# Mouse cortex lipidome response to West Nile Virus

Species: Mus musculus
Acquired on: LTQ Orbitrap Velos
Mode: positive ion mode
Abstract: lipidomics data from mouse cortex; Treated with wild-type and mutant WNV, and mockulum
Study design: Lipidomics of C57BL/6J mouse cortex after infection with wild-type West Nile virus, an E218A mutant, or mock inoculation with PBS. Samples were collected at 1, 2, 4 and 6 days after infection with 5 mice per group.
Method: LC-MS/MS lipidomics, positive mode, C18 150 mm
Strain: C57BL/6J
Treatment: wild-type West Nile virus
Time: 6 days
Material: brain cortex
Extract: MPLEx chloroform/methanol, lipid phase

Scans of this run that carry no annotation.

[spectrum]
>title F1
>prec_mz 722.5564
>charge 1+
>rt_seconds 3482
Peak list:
184.1054; 24
326.2407; 4
349.3518; 11
391.3782; 12
408.5040; 10
480.3989; 6
483.3993; 6
579.9667; 7
581.5674; 100
604.5959; 10
633.4623; 7
650.8835; 5
677.7217; 14
705.7142; 9

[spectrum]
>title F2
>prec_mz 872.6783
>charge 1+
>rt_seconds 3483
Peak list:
244.1075; 23
290.1396; 7
320.1991; 10
486.3834; 9
532.5470; 19
545.5897; 12
631.6719; 24
731.5157; 28
746.8958; 13
784.5250; 20
813.6086; 72
817.6906; 10
853.8860; 29
854.7222; 100
855.5360; 64

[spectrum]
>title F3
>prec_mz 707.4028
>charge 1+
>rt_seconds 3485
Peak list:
321.9711; 33
333.3297; 26
351.3220; 100
690.3098; 61

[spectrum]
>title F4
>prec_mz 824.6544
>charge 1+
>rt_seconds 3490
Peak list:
264.2573; 6
440.5390; 4
644.6476; 100
646.6057; 13
662.7822; 54
765.6646; 4
806.8723; 6

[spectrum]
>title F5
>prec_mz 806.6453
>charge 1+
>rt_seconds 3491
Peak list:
184.0730; 37
250.2523; 9
252.2680; 16
262.2527; 45
264.2681; 100
280.2631; 5
282.2787; 12
626.5860; 15
628.6020; 7

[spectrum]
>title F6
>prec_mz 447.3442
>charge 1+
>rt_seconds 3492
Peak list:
123.8984; 18
141.0208; 38
161.9110; 24
180.1501; 37
181.0677; 18
289.2618; 100
385.3893; 18
429.3798; 40
434.0022; 49

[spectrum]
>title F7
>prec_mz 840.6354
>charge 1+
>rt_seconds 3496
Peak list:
183.9663; 100
184.9769; 7
556.2703; 5
557.5052; 5
655.6489; 7

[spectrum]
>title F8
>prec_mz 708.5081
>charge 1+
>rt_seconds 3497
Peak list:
495.2644; 26
496.2678; 50
551.3276; 31
552.3305; 100
607.3894; 15
608.3925; 78
664.4556; 21

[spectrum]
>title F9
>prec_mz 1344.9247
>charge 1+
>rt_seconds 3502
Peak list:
330.2863; 10
618.3303; 18
638.5953; 10
663.4414; 11
664.5188; 5
681.3044; 12
691.5466; 14
693.6244; 7
694.4470; 26
718.4304; 16
951.6692; 12
979.5405; 9
1088.0016; 16
1257.5901; 10
1324.8341; 11
1326.9814; 50
1327.9615; 100

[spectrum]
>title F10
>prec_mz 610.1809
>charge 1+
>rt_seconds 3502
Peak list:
149.0445; 17
167.0550; 4
221.0838; 27
239.0943; 13
281.0504; 14
285.0089; 31
299.0609; 20
344.9757; 5
355.0690; 100
400.9837; 11
415.0355; 10
418.9942; 7

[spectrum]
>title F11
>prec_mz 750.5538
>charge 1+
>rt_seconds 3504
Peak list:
606.6063; 19
607.6105; 33
608.6085; 100
609.5719; 46
707.5385; 7

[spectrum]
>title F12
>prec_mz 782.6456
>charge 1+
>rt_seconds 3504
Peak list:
146.9814; 4
184.0728; 100
262.2523; 16
263.2554; 13

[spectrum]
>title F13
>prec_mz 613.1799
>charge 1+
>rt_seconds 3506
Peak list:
149.0444; 33
221.0836; 34
222.0840; 22
223.0802; 20
239.0943; 17
240.0947; 14
285.0086; 26
286.0089; 26
287.0057; 29
288.0065; 18
299.0606; 14
300.0614; 18
301.0579; 18
355.0688; 39
356.0692; 84
357.0665; 90
358.0667; 100
403.9820; 15

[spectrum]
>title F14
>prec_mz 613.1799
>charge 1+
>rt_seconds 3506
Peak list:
269.0757; 10
355.1111; 21
356.0533; 32
357.0832; 38
358.0361; 44
580.2692; 9
594.6880; 96
595.6689; 100

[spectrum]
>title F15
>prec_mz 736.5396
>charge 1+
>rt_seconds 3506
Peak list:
184.0324; 71
186.0236; 11
284.3431; 26
285.1469; 13
295.2852; 47
318.3605; 9
365.2846; 11
376.1461; 20
446.2628; 14
481.1909; 37
558.7833; 100
582.6926; 14
617.8916; 18
639.4927; 23
646.6359; 10
663.5016; 48
669.1824; 9
719.6959; 16

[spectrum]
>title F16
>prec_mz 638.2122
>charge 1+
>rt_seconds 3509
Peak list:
188.9931; 49
213.1808; 19
283.2613; 58
307.1960; 21
311.3734; 86
356.6565; 30
380.2961; 69
496.4904; 34
563.4719; 30
576.5361; 28
577.6077; 13
581.3147; 12
582.3979; 45
620.6286; 100

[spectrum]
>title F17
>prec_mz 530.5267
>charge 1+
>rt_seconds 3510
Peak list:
264.2111; 100
284.2521; 5
530.5346; 68

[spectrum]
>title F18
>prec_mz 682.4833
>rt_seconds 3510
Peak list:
159.0542; 100
161.1676; 28
167.1789; 37
199.0681; 45
213.1604; 37
223.1685; 78
224.0127; 28
231.1806; 49
257.1906; 46
280.2435; 25
281.0921; 31
331.2683; 47
342.3155; 70
353.2521; 33
370.4188; 69
377.4016; 32
397.4568; 30
497.5774; 57

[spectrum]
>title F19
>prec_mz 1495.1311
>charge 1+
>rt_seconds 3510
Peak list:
605.5857; 46
606.6227; 100
607.5782; 82
608.5789; 27
746.5245; 22
747.6234; 66
748.5872; 53
749.5389; 25

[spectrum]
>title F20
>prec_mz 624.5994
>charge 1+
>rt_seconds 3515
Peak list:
186.1656; 12
209.8403; 11
227.0778; 10
239.1248; 12
283.2166; 27
321.0921; 15
483.0463; 10
500.6967; 18
527.3571; 15
536.2307; 11
548.7411; 25
551.6379; 50
565.5371; 34
566.7466; 67
568.5696; 29
579.5905; 23
606.7136; 25
607.4760; 100

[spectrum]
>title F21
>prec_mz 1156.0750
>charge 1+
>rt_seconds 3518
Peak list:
483.3260; 8
501.2944; 11
505.2578; 7
512.3958; 9
520.4772; 10
521.4094; 7
549.3707; 7
588.6908; 30
589.7490; 100
590.6791; 27
697.6712; 7
862.8020; 9
1036.0782; 13
1053.8302; 10
1095.3623; 19
1125.0293; 7
1137.8361; 34
1138.8799; 21

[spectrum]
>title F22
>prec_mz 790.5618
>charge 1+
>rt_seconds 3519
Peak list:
183.9913; 100
185.1012; 33
186.0946; 7
262.2918; 5
264.3150; 8
326.4002; 4
385.3003; 34
406.2776; 48
524.4518; 6
605.6161; 17
610.7749; 35
628.6987; 12
649.5540; 25
747.5859; 11
772.6373; 11

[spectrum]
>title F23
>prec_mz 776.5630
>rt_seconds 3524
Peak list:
184.0755; 18
385.3579; 30
392.2888; 100
393.0600; 6
483.4732; 4
635.7592; 19
693.9990; 6
731.9789; 8
733.6608; 38
746.8395; 4
758.6788; 8

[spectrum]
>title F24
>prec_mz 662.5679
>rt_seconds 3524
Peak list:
265.2699; 7
406.0644; 5
495.4130; 5
551.4009; 26
606.5828; 4
607.4952; 100
644.6523; 10

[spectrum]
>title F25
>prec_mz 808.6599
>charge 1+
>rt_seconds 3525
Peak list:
124.9997; 6
184.0727; 100
185.0764; 19
186.0773; 9
264.2679; 8

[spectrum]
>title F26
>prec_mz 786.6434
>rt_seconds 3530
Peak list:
184.0501; 21
294.2267; 100
296.3029; 15
491.3774; 4
649.5347; 4
727.6466; 12
743.5469; 6

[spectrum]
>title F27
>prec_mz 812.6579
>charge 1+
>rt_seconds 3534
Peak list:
120.9657; 17
146.9812; 7
184.0727; 95
185.0764; 7
207.9973; 100
605.5480; 25
627.5314; 11
629.5378; 4

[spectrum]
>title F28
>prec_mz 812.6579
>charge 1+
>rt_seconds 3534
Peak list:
184.0432; 16
207.9044; 27
372.2460; 12
374.3448; 8
605.7689; 58
627.6777; 27
628.5707; 5
714.6511; 36
725.4636; 12
751.5227; 10
752.4905; 9
753.6050; 100
754.2134; 28
769.6771; 66
770.3668; 10
794.9768; 8

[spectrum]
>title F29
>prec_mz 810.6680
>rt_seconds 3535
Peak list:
183.9785; 12
627.6695; 16
751.5623; 100

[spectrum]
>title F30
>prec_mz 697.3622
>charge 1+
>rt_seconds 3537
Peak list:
305.2476; 17
311.2693; 8
312.3803; 5
323.3077; 100
339.9786; 27
599.6249; 8
679.4484; 12
680.3281; 75

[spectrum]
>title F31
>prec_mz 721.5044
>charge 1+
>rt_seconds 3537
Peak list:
184.0726; 100
185.0771; 5
580.5355; 35

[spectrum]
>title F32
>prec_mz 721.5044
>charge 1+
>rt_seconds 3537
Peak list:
183.9717; 11
578.7053; 4
579.5750; 8
580.5472; 100
581.3104; 4
606.6283; 6
703.6455; 5

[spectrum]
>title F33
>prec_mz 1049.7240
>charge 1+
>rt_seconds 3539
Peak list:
385.2272; 11
398.0919; 11
399.3503; 15
437.3196; 30
438.3110; 14
612.7275; 22
613.5552; 15
617.5775; 10
665.5205; 99
741.9973; 12
816.6770; 13
863.7045; 13
864.6312; 12
900.3073; 12
908.9047; 16
1004.8092; 10
1017.8296; 11
1031.9507; 100

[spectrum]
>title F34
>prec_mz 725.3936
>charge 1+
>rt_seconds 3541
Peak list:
361.3228; 13
364.0419; 7
441.1498; 11
459.3161; 7
463.4269; 11
468.1547; 9
469.4139; 18
535.5763; 13
549.7317; 4
561.6494; 21
580.6604; 6
601.6189; 13
626.8073; 4
627.5728; 100
671.6375; 5
681.6886; 17
706.5665; 7
707.6263; 30

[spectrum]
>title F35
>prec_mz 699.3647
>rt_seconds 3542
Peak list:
305.2816; 17
306.3230; 5
307.3051; 8
323.3243; 80
324.3095; 36
325.3647; 46
340.1010; 13
341.0915; 6
341.9808; 22
680.4631; 7
681.7138; 19
682.3628; 100

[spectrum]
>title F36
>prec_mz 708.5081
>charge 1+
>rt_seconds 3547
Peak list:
184.1088; 37
402.3094; 52
441.4341; 81
444.3318; 72
529.6089; 91
588.5006; 66
662.6372; 100
663.5023; 63
689.7775; 27
692.4705; 49

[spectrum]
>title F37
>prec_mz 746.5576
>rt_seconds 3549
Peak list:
184.0627; 100
464.3176; 7
465.2491; 8
478.2894; 5
491.4929; 27
506.4025; 9
551.7823; 9
605.5801; 83
623.7064; 9
648.6351; 4
703.8070; 10
704.4736; 6
720.7196; 6
727.3417; 6

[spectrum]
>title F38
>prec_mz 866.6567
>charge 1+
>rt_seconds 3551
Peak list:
183.9674; 100
866.6691; 47

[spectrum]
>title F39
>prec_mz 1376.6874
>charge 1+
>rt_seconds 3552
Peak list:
612.4160; 27
725.7113; 52
726.5610; 32
749.5566; 64
753.5175; 49
775.7631; 39
798.4850; 43
799.5687; 48
884.8517; 47
981.5513; 33
1092.5754; 33
1134.3765; 32
1151.9180; 38
1238.8541; 37
1289.1802; 37
1345.1526; 31
1357.9249; 100
1359.3651; 27

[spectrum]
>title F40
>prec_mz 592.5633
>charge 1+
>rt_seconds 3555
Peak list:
253.3039; 4
265.2211; 4
281.2021; 6
309.2510; 6
310.2386; 12
337.3411; 3
341.3242; 9
357.8124; 4
377.8192; 4
401.2002; 5
466.7074; 4
503.3761; 5
521.5371; 4
536.4997; 4
556.5885; 6
574.5629; 53
575.5702; 13
592.5588; 100

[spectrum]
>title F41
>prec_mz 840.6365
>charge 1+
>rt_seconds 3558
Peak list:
184.0742; 100
207.9281; 8
524.5107; 6
556.4033; 5
633.7772; 8
655.7096; 34
660.6920; 9
678.5177; 4
742.7017; 11

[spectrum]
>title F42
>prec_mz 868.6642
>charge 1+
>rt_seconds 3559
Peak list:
183.9698; 100
184.9370; 21
186.0386; 7
207.9408; 6
583.3693; 6
584.2604; 8
661.7336; 5
683.7134; 10
770.6012; 6
781.6093; 4
805.7650; 6
809.5459; 4

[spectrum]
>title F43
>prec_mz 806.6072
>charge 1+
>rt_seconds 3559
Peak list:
93.0697; 4
95.0853; 8
109.1009; 5
121.1009; 5
124.9996; 6
184.0728; 100
185.0764; 12
292.2990; 6
313.2733; 9
417.3343; 6
418.3383; 10
497.3071; 72
551.3537; 44

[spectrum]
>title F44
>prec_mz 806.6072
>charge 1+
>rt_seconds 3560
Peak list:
497.3118; 100
498.2773; 7
551.3566; 38
627.6938; 4

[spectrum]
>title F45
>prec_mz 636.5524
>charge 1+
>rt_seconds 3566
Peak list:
337.2622; 35
339.3123; 35
581.2708; 6
591.7154; 4
601.5488; 88
618.7491; 12
619.5454; 100

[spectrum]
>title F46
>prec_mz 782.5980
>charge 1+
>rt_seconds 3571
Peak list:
95.0853; 4
146.9812; 13
184.0727; 100
389.3043; 16
390.3069; 29
391.3105; 21
393.2947; 5
577.5161; 5
599.4982; 8

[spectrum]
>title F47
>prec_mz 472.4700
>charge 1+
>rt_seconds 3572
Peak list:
163.1693; 22
175.0803; 41
289.3404; 30
403.2839; 31
412.4405; 31
417.2091; 17
452.9178; 48
454.3164; 100
455.4970; 41
456.3292; 39

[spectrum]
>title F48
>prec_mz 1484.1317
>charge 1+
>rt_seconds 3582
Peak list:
389.2320; 16
392.2989; 25
563.4784; 5
639.6155; 12
704.6241; 21
780.5431; 100
954.9930; 9
1030.9314; 13

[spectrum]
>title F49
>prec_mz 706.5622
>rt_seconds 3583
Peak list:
184.0727; 87
295.3174; 5
313.2727; 70
314.2760; 100
315.2788; 54
392.2914; 9
393.2942; 17
394.2972; 12
706.5676; 5

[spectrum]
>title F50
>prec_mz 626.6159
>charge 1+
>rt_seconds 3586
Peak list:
171.1003; 7
267.2391; 14
283.2892; 14
285.2107; 8
339.3912; 24
340.3951; 19
341.3469; 25
342.3565; 28
343.3779; 10
451.6946; 9
454.6722; 7
563.5521; 89
564.3573; 11
566.7035; 18
581.1443; 13
581.7507; 84
608.6476; 100
609.6019; 22

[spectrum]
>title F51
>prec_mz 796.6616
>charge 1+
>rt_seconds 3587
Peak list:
95.0857; 4
104.1068; 31
146.9813; 29
184.0728; 100
203.1776; 4
250.2528; 10
251.2555; 12
262.2522; 63
263.2555; 56
264.2569; 8
280.2615; 5
281.2659; 5
591.5703; 19
613.5544; 10
616.5934; 12
655.5654; 19
737.5447; 36

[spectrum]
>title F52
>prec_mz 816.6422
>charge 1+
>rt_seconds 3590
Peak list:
183.9916; 100
636.7771; 5

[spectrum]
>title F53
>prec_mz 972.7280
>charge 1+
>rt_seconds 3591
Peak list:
236.2763; 6
318.1711; 5
322.0873; 5
346.3056; 10
364.2551; 9
384.0879; 5
629.7134; 5
630.5958; 26
657.0292; 5
739.7809; 4
789.5812; 8
790.5024; 4
795.1261; 7
909.8081; 6
929.0127; 5
954.1649; 13
954.7804; 100
955.7589; 17

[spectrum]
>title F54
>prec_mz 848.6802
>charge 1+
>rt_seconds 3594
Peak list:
167.9785; 6
184.0727; 100

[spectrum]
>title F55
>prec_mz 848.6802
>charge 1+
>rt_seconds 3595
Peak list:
183.9396; 31
260.2443; 26
373.2671; 50
524.3521; 30
538.6613; 86
547.4747; 52
686.7355; 34
704.7655; 56
789.8652; 35
829.6497; 100
830.8253; 44
831.6279; 38

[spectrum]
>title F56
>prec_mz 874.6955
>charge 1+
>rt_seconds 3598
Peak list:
184.0593; 16
243.9837; 11
267.1396; 15
386.2900; 11
461.4375; 13
536.3667; 22
689.6425; 100
690.5405; 8
700.6261; 15
771.4210; 11
787.5898; 12
814.5120; 46
815.7266; 80
817.0342; 13
831.9160; 19
839.7327; 15
856.6564; 17
859.5392; 11

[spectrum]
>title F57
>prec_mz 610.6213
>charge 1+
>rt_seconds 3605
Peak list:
121.8852; 5
149.0443; 22
167.0549; 9
221.0832; 37
238.0328; 5
239.0946; 13
281.0510; 24
285.0085; 45
299.0603; 26
337.0307; 5
344.9745; 8
355.0685; 100
400.9818; 15
415.0333; 8
418.9906; 14
429.3037; 5
494.3817; 5
562.4124; 5

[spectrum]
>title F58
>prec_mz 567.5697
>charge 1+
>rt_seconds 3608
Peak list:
281.2637; 58
282.3546; 89
283.3036; 58
284.3279; 10
299.3514; 14
301.3607; 12
309.3219; 60
310.2947; 100
311.3817; 82
312.3876; 8
327.3559; 11
328.3274; 34
329.3909; 16
549.1035; 5
549.7275; 29

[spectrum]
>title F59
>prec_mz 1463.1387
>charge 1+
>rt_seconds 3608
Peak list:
340.3378; 29
391.4520; 11
392.2857; 47
393.4288; 57
394.4013; 24
590.7089; 12
591.6690; 13
730.8457; 43
731.6827; 80
732.6958; 100
733.6871; 79
854.7035; 12
856.6284; 11
981.2749; 13
982.2026; 13
983.1915; 22
983.8840; 15
1322.4154; 13

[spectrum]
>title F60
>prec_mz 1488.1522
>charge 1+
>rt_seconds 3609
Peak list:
367.3946; 31
390.3198; 49
391.3510; 33
392.3096; 49
393.3887; 14
589.6885; 23
616.6934; 13
617.6379; 19
641.5692; 15
730.6919; 43
731.7411; 100
732.8080; 36
756.8549; 70
757.7292; 74
758.7457; 72
981.0588; 19
1008.7443; 33
1428.4065; 14

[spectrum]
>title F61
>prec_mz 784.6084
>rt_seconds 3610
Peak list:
146.9812; 10
184.0727; 100
185.0766; 6
252.2681; 9
253.2708; 8
264.2678; 51
265.2711; 52
266.2740; 14
592.5914; 7
601.5137; 7
602.5854; 5
603.5900; 9
604.5922; 32
606.6052; 8
622.6030; 7
643.5908; 34
725.5058; 5

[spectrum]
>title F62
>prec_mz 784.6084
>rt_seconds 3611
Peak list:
592.6276; 6
602.6509; 13
603.7287; 29
604.6288; 100
605.7148; 7
606.6337; 10
620.9594; 5
621.7701; 14
622.6223; 36
643.7388; 5
766.6962; 4

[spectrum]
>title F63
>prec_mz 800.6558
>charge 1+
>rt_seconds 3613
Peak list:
184.0550; 100
203.0229; 10
246.0326; 13
660.7960; 22
676.6333; 31
677.5795; 18
728.8492; 13
740.6427; 17
741.5558; 24
742.7258; 18
744.1429; 32
757.8473; 23
758.7466; 5
782.9084; 16

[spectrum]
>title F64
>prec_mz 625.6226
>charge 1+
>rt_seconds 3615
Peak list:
203.1417; 9
243.1520; 9
263.2519; 14
288.3455; 14
303.3216; 12
339.3460; 100
341.3981; 25
355.1642; 15
356.1635; 39
369.1659; 42
370.2519; 51
386.1408; 10
415.1953; 13
485.4748; 9
566.8322; 27
567.6216; 28
589.7040; 11
607.6453; 86

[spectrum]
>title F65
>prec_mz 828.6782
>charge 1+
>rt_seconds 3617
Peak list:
184.0065; 19
685.6243; 6
687.6841; 28
769.6440; 22
785.6530; 47
810.7424; 100
828.6865; 26

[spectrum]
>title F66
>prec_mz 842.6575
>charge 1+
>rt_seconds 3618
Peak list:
183.9898; 100
787.3896; 7

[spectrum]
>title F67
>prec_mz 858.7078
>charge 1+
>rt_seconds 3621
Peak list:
207.9973; 8
250.0278; 4
252.2677; 13
264.2677; 100
282.2790; 7
371.2023; 4
480.5022; 4
590.5892; 10
602.5839; 39
604.6062; 7
620.5930; 16
647.5857; 6
651.5372; 5
782.6367; 6

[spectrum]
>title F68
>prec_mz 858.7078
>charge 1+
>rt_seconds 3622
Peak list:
620.6757; 16
782.6395; 100
800.8306; 15

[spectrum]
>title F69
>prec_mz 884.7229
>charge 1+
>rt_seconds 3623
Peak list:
187.8985; 4
246.2803; 4
252.2673; 12
264.2675; 100
274.8693; 4
282.2796; 13
372.7011; 4
453.2380; 4
536.4633; 4
616.6047; 9
628.6000; 39
631.8541; 5
646.6105; 11
674.6026; 5

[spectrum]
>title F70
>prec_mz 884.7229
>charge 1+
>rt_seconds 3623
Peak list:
646.7797; 16
808.6960; 100
826.6057; 11

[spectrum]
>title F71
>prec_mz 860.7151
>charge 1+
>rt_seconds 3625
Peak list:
622.7641; 7
640.5576; 4
675.7421; 6
783.6765; 18
784.7996; 100
802.7524; 28
842.9893; 5
843.7349; 5

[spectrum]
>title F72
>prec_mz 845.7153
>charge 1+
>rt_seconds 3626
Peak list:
184.0727; 100
185.0764; 28
186.0771; 19

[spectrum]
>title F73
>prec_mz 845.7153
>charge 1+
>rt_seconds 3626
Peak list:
185.0886; 30
186.0400; 41
401.3378; 20
466.2268; 26
487.4172; 32
506.4462; 95
524.4550; 21
589.5114; 43
616.6080; 33
647.7693; 42
668.5875; 43
683.7233; 64
705.6000; 65
765.2794; 66
787.7578; 29
790.3748; 34
804.6155; 100
827.4220; 47

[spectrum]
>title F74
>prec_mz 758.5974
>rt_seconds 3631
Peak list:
184.1707; 18
254.2656; 4
366.3380; 9
367.4406; 7
375.3349; 7
390.4308; 19
391.4322; 36
392.3338; 16
393.4604; 9
394.3483; 9
506.3349; 5
617.7313; 100
629.7841; 7
686.8174; 10
687.7448; 9
699.6577; 15
740.2897; 18
741.6349; 7
